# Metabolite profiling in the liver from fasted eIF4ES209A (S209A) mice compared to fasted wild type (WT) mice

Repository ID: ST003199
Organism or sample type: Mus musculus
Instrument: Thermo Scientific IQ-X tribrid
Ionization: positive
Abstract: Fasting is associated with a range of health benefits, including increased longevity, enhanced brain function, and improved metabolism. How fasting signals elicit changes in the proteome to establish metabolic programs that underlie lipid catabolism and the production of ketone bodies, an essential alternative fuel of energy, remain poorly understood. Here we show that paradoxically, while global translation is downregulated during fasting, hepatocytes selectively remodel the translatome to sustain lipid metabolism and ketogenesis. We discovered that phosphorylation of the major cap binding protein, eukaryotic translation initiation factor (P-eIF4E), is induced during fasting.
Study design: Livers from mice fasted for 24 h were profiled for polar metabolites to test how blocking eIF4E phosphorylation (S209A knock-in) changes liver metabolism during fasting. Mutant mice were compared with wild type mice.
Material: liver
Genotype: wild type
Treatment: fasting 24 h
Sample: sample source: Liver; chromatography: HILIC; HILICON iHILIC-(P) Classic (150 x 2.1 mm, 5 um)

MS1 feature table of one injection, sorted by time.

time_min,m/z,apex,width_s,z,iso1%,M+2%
1.76,245.138,6.3e4,6,-,-,-
1.76,112.087,6.2e4,9,-,-,-
1.76,458.363,6.1e4,13,-,-,-
1.76,100.076,3.8e4,9,-,-,-
1.78,322.848,5.2e5,6,-,-,-
1.78,995.599,4.9e5,6,1,48,-
1.78,203.139,4.5e5,6,-,-,-
1.78,997.615,4.1e5,9,1,51,-
1.78,237.911,4.0e5,7,-,-,-
1.78,388.255,3.9e5,7,-,-,-
1.78,132.102,3.1e5,7,-,-,-
1.78,121.966,3.0e5,9,-,-,-
1.78,326.844,2.9e5,6,-,-,-
1.78,103.956,2.9e5,9,-,-,-
1.78,993.585,2.2e5,6,1,40,-
1.78,226.144,2.1e5,7,-,-,-
1.78,156.138,1.7e5,6,-,-,-
1.78,444.384,1.6e5,7,-,-,-
1.78,438.298,1.4e5,7,-,-,-
1.78,123.964,1.3e5,7,-,-,-
1.78,305.178,1.0e5,6,-,-,-
1.78,951.573,1.0e5,6,-,-,-
1.78,472.343,9.7e4,9,-,-,-
1.78,133.333,6.7e4,10,-,-,-
1.78,469.312,5.3e4,6,-,-,-
1.78,619.481,4.5e4,6,-,-,-
1.80,414.358,5.8e5,9,1,27,-
1.80,572.370,2.6e5,7,-,-,-
1.80,690.352,2.5e5,7,-,-,-
1.80,436.283,2.2e5,7,-,-,-
1.80,234.134,2.0e5,6,-,-,-
1.80,476.277,1.7e5,7,-,-,-
1.80,212.057,1.7e5,9,-,-,-
1.80,371.229,1.2e5,9,-,-,-
1.80,106.589,6.9e4,6,-,-,-
1.83,184.073,5.3e5,13,-,-,-
1.83,344.228,4.6e5,6,-,-,-
1.83,412.343,2.4e5,9,-,-,-
1.83,506.360,2.1e5,9,-,-,-
1.83,282.279,1.8e5,7,-,-,-
1.83,142.084,1.4e5,7,-,-,-
1.83,142.087,1.2e5,7,-,-,-
1.83,106.085,6.6e4,6,-,-,-
1.83,106.087,5.2e4,6,-,-,-
1.85,452.278,4.4e5,9,1,35,-
1.85,131.091,4.3e5,9,-,-,-
1.85,300.290,3.9e5,7,-,-,-
1.85,131.095,3.6e5,9,-,-,-
1.85,480.345,3.2e5,13,-,-,-
1.85,536.372,2.8e5,7,1,32,-
1.85,189.123,1.9e5,6,-,-,-
1.85,566.323,1.9e5,6,-,-,-
1.85,131.342,1.2e5,7,-,-,-
1.85,131.346,9.8e4,7,-,-,-
1.85,353.220,7.2e4,6,-,-,-
1.88,300.202,2.9e5,6,-,-,-
1.88,386.327,2.7e5,6,-,-,-
1.88,973.625,2.5e5,9,-,-,-
1.88,136.087,1.3e5,13,-,-,-
1.90,949.625,5.7e5,10,-,-,-
1.90,508.376,3.8e5,12,1,35,-
1.90,196.097,3.8e5,9,-,-,-
1.90,130.084,3.5e5,10,-,-,-
1.90,113.300,1.5e5,9,-,-,-
1.90,130.588,1.4e5,12,-,-,-
1.90,130.337,1.1e5,10,-,-,-
1.92,394.296,3.0e5,7,-,-,-
1.92,112.852,2.6e5,9,-,-,-
1.92,112.854,2.0e5,9,-,-,-
1.92,113.302,1.4e5,9,-,-,-
1.92,130.335,1.4e5,10,-,-,-
1.95,110.296,5.7e5,7,-,-,-
1.95,124.337,4.8e5,7,-,-,-
1.95,124.335,4.8e5,9,-,-,-
1.95,444.369,3.9e5,9,-,-,-
1.95,110.299,3.4e5,7,-,-,-
1.95,247.915,2.6e5,7,-,-,-
1.95,493.446,2.4e5,9,-,-,-
1.95,499.260,2.4e5,9,-,-,-
1.95,558.261,2.3e5,10,-,-,-
1.95,112.963,1.8e5,7,-,-,-
1.95,110.408,1.8e5,6,-,-,-
1.95,356.262,1.7e5,10,-,-,-
1.97,104.107,5.5e5,15,-,-,-
1.97,977.655,4.2e5,13,1,86,-
1.97,358.296,2.2e5,6,-,-,-
1.97,470.385,1.7e5,15,-,-,-
1.97,392.280,1.6e5,9,-,-,-
2.00,963.641,3.1e5,7,-,-,-
2.00,492.309,2.6e5,9,-,-,-
2.02,295.166,5.7e5,7,-,-,-
2.02,540.367,4.9e5,9,-,-,-
2.02,122.071,2.5e5,4,-,-,-
2.02,239.106,2.1e5,7,-,-,-
2.02,438.322,1.7e5,9,-,-,-
2.02,103.956,1.5e5,9,-,-,-
2.02,237.911,1.3e5,7,-,-,-
2.02,356.280,1.2e5,6,-,-,-
2.02,144.102,1.1e5,16,-,-,-
2.02,490.293,1.0e5,6,-,-,-
2.02,245.138,8.5e4,9,-,-,-
2.02,560.334,8.4e4,9,-,-,-
2.02,324.846,8.1e4,6,-,-,-
2.02,105.954,6.2e4,19,-,-,-
2.04,263.139,4.7e5,10,1,19,-
2.04,202.108,3.6e5,7,-,-,-
2.04,298.347,3.6e5,9,-,-,-
2.04,203.139,3.3e5,10,-,-,-
2.04,328.231,2.2e5,7,-,-,-
2.04,121.966,2.0e5,21,-,-,-
2.04,114.091,1.7e5,26,-,-,-
2.04,456.333,1.5e5,7,-,-,-
2.04,538.351,1.5e5,9,-,-,-
2.04,330.246,1.5e5,6,-,-,-
2.04,366.265,1.3e5,6,-,-,-
2.04,145.986,6.7e4,30,-,-,-
2.07,300.192,1.4e5,7,-,-,-
2.07,453.344,1.2e5,7,-,-,-
2.07,528.330,1.1e5,6,-,-,-
2.07,535.324,1.1e5,10,-,-,-
2.07,425.241,6.5e4,7,-,-,-
2.09,512.335,5.0e5,9,1,30,-
2.09,536.335,3.7e5,7,-,-,-
2.09,204.069,3.7e5,7,-,-,-
2.09,109.076,3.6e5,6,-,-,-
2.09,308.171,3.5e5,6,-,-,-
2.09,393.224,2.1e5,7,-,-,-
2.09,446.400,1.8e5,9,1,37,-
2.09,155.082,1.7e5,9,-,-,-
2.09,128.071,1.6e5,16,-,-,-
2.09,330.264,1.4e5,6,-,-,-
2.09,228.123,1.3e5,9,-,-,-
2.09,443.234,1.3e5,10,-,-,-
2.09,237.124,1.3e5,7,-,-,-
2.09,272.161,1.2e5,7,-,-,-
2.09,270.316,1.1e5,6,-,-,-
2.09,260.161,1.0e5,9,-,-,-
2.09,216.063,9.6e4,6,-,-,-
2.09,74.060,9.1e4,13,-,-,-
2.09,143.082,8.7e4,10,-,-,-
2.09,430.296,7.9e4,6,-,-,-
2.09,169.097,7.6e4,10,-,-,-
2.12,300.200,5.5e5,6,-,-,-
2.12,216.123,5.5e5,6,-,-,-
2.12,430.317,5.3e5,6,1,28,-
2.12,412.307,4.7e5,6,1,23,-
2.12,198.113,3.4e5,6,-,-,-
2.12,606.349,2.7e5,7,-,-,-
2.12,330.203,2.6e5,9,-,-,-
2.12,678.364,2.4e5,7,-,-,-
2.12,262.165,2.4e5,6,-,-,-
2.12,203.049,2.0e5,4,-,-,-
2.12,164.038,1.9e5,6,-,-,-
2.12,275.106,1.9e5,7,-,-,-
2.12,161.092,1.8e5,4,-,-,-
2.12,373.275,1.7e5,7,-,-,-
2.12,588.367,1.7e5,6,-,-,-
2.12,355.264,1.6e5,6,-,-,-
2.12,261.145,1.6e5,4,-,-,-
2.12,245.150,1.2e5,9,-,-,-
2.12,296.136,1.1e5,6,-,-,-
2.12,379.209,1.1e5,9,-,-,-
2.12,466.317,1.1e5,6,-,-,-
2.12,460.379,1.0e5,12,-,-,-
2.12,201.124,9.4e4,7,-,-,-
2.12,340.249,8.7e4,6,-,-,-
2.12,432.384,8.3e4,9,-,-,-
2.12,86.096,8.2e4,18,-,-,-
2.12,141.091,8.2e4,7,-,-,-
2.12,142.086,7.5e4,73,-,-,-
2.12,510.320,6.5e4,6,-,-,-
2.12,122.027,6.3e4,7,-,-,-
2.12,360.193,6.0e4,7,-,-,-
2.12,147.055,4.4e4,20,-,-,-
2.12,213.113,4.1e4,40,-,-,-
2.14,148.043,5.2e5,6,-,-,-
2.14,132.102,3.6e5,7,-,-,-
2.14,498.289,3.5e5,9,1,31,-
2.14,531.408,3.1e5,19,1,44,-
2.14,244.155,2.8e5,6,-,-,-
2.14,90.055,2.7e5,6,-,-,-
2.14,267.145,2.7e5,6,-,-,-
2.14,302.233,2.6e5,6,-,-,-
2.14,353.220,2.5e5,7,-,-,-
2.14,281.150,2.4e5,6,-,-,-
2.14,347.172,2.3e5,4,-,-,-
2.14,327.102,2.2e5,6,-,-,-
2.14,365.193,2.0e5,6,-,-,-
2.14,172.097,2.0e5,7,-,-,-
2.14,187.108,1.8e5,12,-,-,-
2.14,514.284,1.7e5,6,-,-,-
2.14,531.311,1.7e5,6,-,-,-
2.14,242.139,1.7e5,6,-,-,-
2.14,326.208,1.7e5,7,-,-,-
2.14,549.321,1.6e5,7,-,-,-
2.14,564.296,1.5e5,4,-,-,-
2.14,294.155,1.3e5,4,-,-,-
2.14,583.282,1.2e5,6,-,-,-
2.14,517.303,1.1e5,12,-,-,-
2.14,162.076,9.9e4,16,-,-,-
2.14,310.115,8.8e4,6,-,-,-
2.14,778.538,8.8e4,10,-,-,-
2.14,754.539,8.8e4,13,-,-,-
2.14,211.108,8.8e4,7,-,-,-
2.14,429.378,8.7e4,12,-,-,-
2.14,89.620,8.3e4,13,-,-,-
2.14,225.135,8.3e4,9,-,-,-
2.14,532.295,8.3e4,7,-,-,-
2.14,836.609,8.3e4,13,-,-,-
2.14,788.609,8.1e4,13,-,-,-
2.14,173.092,7.8e4,9,-,-,-
2.14,86.952,7.3e4,13,-,-,-
2.14,762.589,7.2e4,9,-,-,-
2.14,463.272,7.1e4,15,-,-,-
2.14,744.555,6.9e4,10,-,-,-
2.14,260.150,6.8e4,9,-,-,-
2.14,89.730,6.4e4,13,-,-,-
2.14,464.283,6.1e4,9,-,-,-
2.14,731.542,6.1e4,12,-,-,-
2.14,812.610,6.0e4,10,-,-,-
2.14,433.332,5.6e4,10,-,-,-
2.14,238.144,5.4e4,12,-,-,-
2.14,548.320,4.9e4,6,-,-,-
2.14,126.022,4.3e4,10,-,-,-
2.17,360.275,5.7e5,6,1,36,-
2.17,526.294,5.5e5,4,1,30,-
2.17,764.523,5.2e5,6,1,47,21
2.17,253.119,4.8e5,6,-,-,-
2.17,276.200,4.3e5,6,-,-,-
2.17,358.260,3.9e5,6,-,-,-
2.17,502.294,3.7e5,6,-,-,-
2.17,205.064,3.4e5,6,-,-,-
2.17,402.286,3.1e5,4,-,-,-
2.17,478.294,2.8e5,6,-,-,-
2.17,583.325,2.6e5,9,-,-,-
2.17,257.157,2.4e5,4,-,-,-
2.17,570.283,1.7e5,7,-,-,-
2.17,170.118,1.7e5,6,-,-,-
2.17,380.257,1.6e5,6,-,-,-
2.17,603.294,1.5e5,12,-,-,-
2.17,790.539,1.5e5,7,1,48,-
2.17,805.558,1.5e5,7,-,-,-
2.17,326.127,1.4e5,4,-,-,-
2.17,308.092,1.2e5,9,-,-,-
2.17,831.573,1.1e5,13,-,-,-
2.17,546.284,1.1e5,9,-,-,-
2.17,703.575,1.1e5,10,-,-,-
2.17,577.282,1.1e5,6,1,43,-
2.17,768.554,1.1e5,13,-,-,-
2.17,740.523,9.4e4,13,-,-,-
2.17,327.141,8.5e4,4,-,-,-
2.17,602.390,8.2e4,6,-,-,-
2.17,600.375,7.9e4,7,-,-,-
2.17,498.326,6.8e4,6,-,-,-
2.17,792.553,6.1e4,13,-,-,-
2.17,84.396,6.0e4,13,-,-,-
2.17,563.266,5.1e4,11,-,-,-
2.17,462.395,4.9e4,17,-,-,-
2.17,258.110,4.0e4,10,-,-,-
2.19,112.051,2.6e5,14,-,-,-
2.19,206.140,2.5e5,10,-,-,-
2.19,204.123,2.2e5,7,-,-,-
2.19,256.075,1.9e5,20,-,-,-
2.19,183.113,1.6e5,11,-,-,-
2.19,125.090,1.3e5,9,-,-,-
2.19,357.214,8.0e4,7,-,-,-
2.19,333.156,8.0e4,4,-,-,-
2.19,186.113,7.9e4,7,-,-,-
2.19,294.145,7.8e4,6,-,-,-
2.19,234.134,5.7e4,6,-,-,-
2.19,180.102,5.4e4,17,-,-,-
2.19,555.251,3.8e4,6,-,-,-
2.22,292.140,2.5e5,11,1,13,-
2.22,111.055,2.0e5,15,-,-,-
2.22,100.112,1.5e5,22,-,-,-
2.22,286.202,1.4e5,9,-,-,-
2.22,320.128,7.1e4,6,-,-,-
2.24,125.071,2.9e5,17,1,7,-
2.24,122.081,2.8e5,14,-,-,-
2.24,604.327,2.2e5,18,1,32,-
2.24,100.076,1.1e5,18,-,-,-
2.24,391.209,7.3e4,12,-,-,-
2.24,126.066,5.9e4,15,-,-,-
2.24,322.107,5.3e4,9,-,-,-
2.24,330.228,3.6e4,51,-,-,-
2.27,90.091,5.2e5,151,-,-,-
2.27,118.086,1.7e5,12,-,-,-
2.27,146.081,9.1e4,21,-,-,-
2.27,123.079,5.4e4,23,-,-,-
2.27,212.105,4.2e4,9,-,-,-
2.27,241.155,3.7e4,15,-,-,-
2.29,189.114,1.7e5,23,-,-,-
2.29,212.084,5.6e4,15,-,-,-
2.32,226.144,3.7e5,14,1,13,-
2.32,101.071,3.5e5,14,-,-,-
2.32,102.055,2.0e5,11,-,-,-
2.32,332.244,2.0e5,17,-,-,-
2.35,231.142,1.2e5,23,-,-,-
2.35,185.092,3.6e4,12,-,-,-
2.37,214.100,6.0e4,12,-,-,-
2.37,351.177,5.7e4,18,-,-,-
2.37,102.091,4.0e4,100,-,-,-
2.40,123.063,4.7e5,11,-,-,-
2.40,234.077,3.3e5,29,-,-,-
2.40,172.153,1.0e5,109,-,-,-
2.40,134.060,6.5e4,6,-,-,-
2.40,155.155,5.1e4,17,-,-,-
2.40,188.067,4.1e4,6,-,-,-
2.42,123.064,3.6e5,8,-,-,-
2.42,123.048,3.5e5,9,-,-,-
2.42,97.076,8.1e4,14,-,-,-
2.42,119.061,6.3e4,12,-,-,-
2.42,214.253,5.3e4,12,-,-,-
2.42,336.194,5.0e4,8,-,-,-
2.42,148.087,4.9e4,17,-,-,-
2.42,179.064,4.4e4,60,-,-,-
2.42,133.080,3.8e4,15,-,-,-
2.45,80.049,5.1e5,11,-,-,-
2.45,509.185,4.0e5,15,1,19,-
2.45,79.042,1.5e5,11,-,-,-
2.45,110.071,1.1e5,57,-,-,-
2.45,78.034,6.3e4,12,-,-,-
2.45,106.029,4.0e4,9,-,-,-
2.47,96.044,2.0e5,14,-,-,-
2.47,97.040,1.7e5,8,-,-,-
2.47,122.697,1.2e5,11,-,-,-
2.47,123.415,1.1e5,11,-,-,-
2.47,286.177,6.1e4,15,-,-,-
2.47,274.024,5.3e4,12,-,-,-
2.47,213.094,5.1e4,11,-,-,-
2.47,163.133,4.4e4,23,-,-,-
2.50,250.051,2.0e5,23,-,-,-
2.52,189.124,4.5e5,26,-,-,-
2.52,83.060,3.9e5,18,-,-,-
2.52,121.040,3.8e5,12,-,-,-
2.52,150.059,2.2e5,20,-,-,-
2.52,136.039,1.2e5,9,-,-,-
2.52,84.044,1.1e5,21,-,-,-
2.52,197.092,7.8e4,14,-,-,-
2.52,304.158,7.5e4,14,-,-,-
2.52,254.100,7.4e4,8,-,-,-
2.52,317.216,5.5e4,9,-,-,-
2.52,249.116,4.7e4,6,-,-,-
2.52,211.119,3.6e4,6,-,-,-
2.58,154.086,3.0e5,12,-,-,-
2.58,154.063,5.9e4,11,-,-,-
2.58,225.091,3.6e4,9,-,-,-
2.60,282.120,2.4e5,17,1,12,-
2.60,177.066,8.2e4,11,-,-,-
2.63,147.077,4.9e5,11,1,5,-
2.63,305.161,3.8e5,11,1,17,-
2.63,204.123,1.1e5,11,-,-,-
2.63,183.077,5.3e4,9,-,-,-
2.63,153.072,5.2e4,11,-,-,-
2.65,206.048,1.3e5,15,-,-,-
2.65,100.022,1.2e5,9,-,-,-
2.65,127.087,8.5e4,11,-,-,-
2.65,402.286,6.7e4,9,-,-,-
2.65,357.214,5.9e4,21,-,-,-
2.65,148.097,5.6e4,14,-,-,-
2.65,96.056,3.6e4,15,-,-,-
2.65,150.078,3.5e4,12,-,-,-
2.68,150.055,4.4e5,11,1,10,-
2.68,235.119,1.5e5,11,-,-,-
2.68,233.114,1.4e5,12,-,-,-
2.68,98.071,1.0e5,6,-,-,-
2.68,322.107,8.5e4,11,-,-,-
2.68,154.098,8.4e4,9,-,-,-
2.68,125.096,7.3e4,9,-,-,-
2.68,333.156,5.4e4,9,-,-,-
2.68,224.059,4.8e4,9,-,-,-
2.68,294.145,4.6e4,9,-,-,-
2.68,220.064,3.8e4,8,-,-,-
2.68,162.113,3.6e4,20,-,-,-
2.70,215.139,3.8e5,17,1,12,-
2.70,657.111,2.4e5,8,1,20,20
2.70,209.103,2.3e5,15,1,10,-
2.70,236.095,1.1e5,9,-,-,-
2.70,493.085,1.0e5,8,-,-,-
2.70,510.111,7.9e4,8,-,-,-
2.70,271.075,7.2e4,11,-,-,-
2.70,577.282,5.4e4,12,1,41,-
2.70,247.111,5.3e4,12,-,-,-
2.70,320.128,5.2e4,9,-,-,-
2.70,221.096,5.2e4,8,-,-,-
2.70,358.151,4.9e4,15,-,-,-
2.70,170.048,4.7e4,8,-,-,-
2.70,259.129,4.6e4,26,-,-,-
2.70,434.196,4.2e4,8,-,-,-
2.70,263.103,3.9e4,9,-,-,-
2.73,101.071,4.6e5,123,-,-,-
2.73,169.061,4.0e5,12,1,8,-
2.73,329.059,1.9e5,8,-,-,-
2.73,165.033,1.7e5,8,-,-,-
2.73,97.076,1.7e5,11,-,-,-
2.73,187.015,9.0e4,9,-,-,-
2.73,182.093,8.2e4,14,-,-,-
2.73,391.209,8.0e4,14,-,-,-
2.73,293.100,5.7e4,20,-,-,-
2.73,160.043,4.9e4,11,-,-,-
